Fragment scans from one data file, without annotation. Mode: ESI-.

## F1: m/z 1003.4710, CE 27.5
strong (>30%): 1003.471 361.238
medium (5-30%): 641.225 555.190 319.228 301.218 540.164 481.152 572.153
weak (<5%): 495.169 481.256 586.172 152.996 245.044 483.273 554.182 497.182 255.233 78.959 482.262 438.133 482.159 253.217

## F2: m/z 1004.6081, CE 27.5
strong (>30%): 279.233 490.294
medium (5-30%): 78.959
weak (<5%): 228.065 154.027

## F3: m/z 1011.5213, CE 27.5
strong (>30%): 505.257 277.217
medium (5-30%): 152.996 78.959
weak (<5%): 227.033

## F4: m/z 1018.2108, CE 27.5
strong (>30%): 477.104 314.043
medium (5-30%): 271.025 243.030 285.041 315.050 299.021
weak (<5%): 478.109 257.046 120.997 270.017 286.048 300.027

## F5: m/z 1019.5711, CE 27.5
strong (>30%): 505.257 277.217
medium (5-30%): 152.996 78.959
weak (<5%): 227.032 245.043

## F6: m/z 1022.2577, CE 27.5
strong (>30%): 149.009 311.041 179.035 135.045
medium (5-30%): 293.030 219.030 87.009 473.073 112.988 161.025
weak (<5%): 72.993 134.038 163.040 133.030 103.004 191.034 139.004 109.030 462.106

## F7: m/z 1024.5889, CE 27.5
strong (>30%): 505.257 277.217
medium (5-30%): 152.996 78.959
weak (<5%): 227.033

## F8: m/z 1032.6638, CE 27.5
strong (>30%): 480.310 255.233 537.331
medium (5-30%): 78.959 224.069
weak (<5%): 152.996 537.263

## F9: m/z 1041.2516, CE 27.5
strong (>30%): 447.093 593.151 327.051 357.062 298.048
medium (5-30%): 297.040 285.041 299.056 309.041 473.109 133.030 339.051 284.033 429.082 311.056
weak (<5%): 369.061 163.004 269.045 325.035 175.040 330.038 326.044 161.025 341.065 225.055

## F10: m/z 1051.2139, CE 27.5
strong (>30%): 149.009 311.041 179.035 135.045
medium (5-30%): 293.030 87.009 219.030 112.988 161.024 473.073
weak (<5%): 134.038 72.993 163.040 103.004 109.029 191.035 133.030 130.999

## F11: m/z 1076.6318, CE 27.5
strong (>30%): 502.294 277.217 559.315
medium (5-30%): 78.959
weak (<5%): 152.996 242.080

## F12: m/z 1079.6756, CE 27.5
strong (>30%): 281.249 506.325 563.347
medium (5-30%): 78.959
weak (<5%): 279.233 152.996 507.329 242.079 282.252 563.258

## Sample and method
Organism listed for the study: Sagittaria trifolia
Instrument: Q Exactive
Study: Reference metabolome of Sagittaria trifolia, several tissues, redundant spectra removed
